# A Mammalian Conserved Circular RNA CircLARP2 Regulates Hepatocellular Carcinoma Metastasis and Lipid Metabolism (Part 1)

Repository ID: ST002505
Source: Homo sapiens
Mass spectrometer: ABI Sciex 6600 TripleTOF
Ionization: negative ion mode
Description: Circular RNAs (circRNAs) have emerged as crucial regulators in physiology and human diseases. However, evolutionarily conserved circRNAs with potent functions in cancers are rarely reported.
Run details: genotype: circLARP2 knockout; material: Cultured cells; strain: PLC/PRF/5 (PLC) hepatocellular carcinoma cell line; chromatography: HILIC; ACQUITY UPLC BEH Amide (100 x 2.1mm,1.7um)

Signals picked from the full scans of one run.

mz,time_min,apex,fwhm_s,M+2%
223.026,11.52,1.4e3,3,-
149.026,11.52,1.1e3,6,-
141.014,11.53,1.7e3,2,-
152.036,11.53,1.6e3,11,-
231.942,11.54,2.2e3,4,-
283.267,11.54,2.3e3,2,-
166.051,11.54,1.3e3,13,-
232.925,11.56,1.4e3,3,-
119.947,11.56,1.1e3,3,-
199.173,11.57,2.4e3,3,-
231.946,11.58,2.0e3,2,-
136.937,11.58,1.2e3,6,-
232.922,11.59,1.8e3,3,-
75.962,11.60,1.1e3,17,-
283.263,11.61,2.5e3,6,-
172.142,11.61,1.2e3,9,-
89.025,11.62,1.6e3,2,-
154.950,11.63,3.3e3,2,-
401.899,11.63,1.1e3,5,-
79.955,11.63,1.0e3,2,-
119.946,11.64,1.4e3,6,-
204.926,11.64,1.1e3,4,-
220.148,11.64,2.1e3,10,-
172.958,11.64,2.6e3,8,-
231.942,11.65,2.1e3,8,-
219.178,11.67,1.4e3,2,-
141.923,11.67,1.7e3,9,-
248.972,11.68,3.2e3,11,-
158.127,11.68,2.0e3,19,-
114.937,11.68,1.5e3,4,-
265.148,11.69,2.3e3,3,-
213.186,11.70,1.2e3,5,-
135.971,11.72,3.8e3,26,-
219.175,11.72,1.6e3,3,-
232.923,11.73,1.7e3,4,-
227.200,11.73,1.1e3,2,-
149.024,11.74,1.2e3,14,-
223.028,11.74,1.5e3,7,-
117.931,11.75,1.5e3,3,-
239.127,11.75,1.1e3,7,-
180.035,11.75,5.0e3,3,-
231.944,11.75,2.3e3,9,-
172.144,11.75,1.2e3,6,-
138.017,11.76,2.5e3,1,-
141.924,11.77,1.5e3,1,-
114.933,11.77,1.3e3,4,-
138.021,11.78,2.7e3,6,-
248.972,11.78,2.6e3,2,-
166.015,11.78,1.1e3,2,-
265.149,11.78,2.2e3,4,-
183.004,11.78,1.5e3,9,-
283.265,11.80,2.5e3,11,-
158.129,11.80,1.8e3,4,-
180.032,11.80,4.1e3,6,-
227.201,11.80,1.1e3,5,-
248.970,11.81,3.0e3,7,-
96.958,11.82,2.1e3,3,-
196.010,11.82,1.5e3,3,-
149.023,11.82,1.0e3,6,-
135.968,11.83,2.9e3,2,-
114.935,11.83,1.5e3,10,-
232.922,11.83,1.4e3,4,-
347.858,11.84,1.0e3,5,-
220.150,11.88,1.8e3,2,-
227.205,11.88,1.3e3,3,-
219.178,11.88,1.4e3,2,-
152.035,11.91,2.1e3,16,-
227.200,11.92,1.5e3,2,-
239.128,11.93,1.1e3,2,-
149.026,11.93,1.0e3,6,-
152.037,11.94,1.7e3,3,-
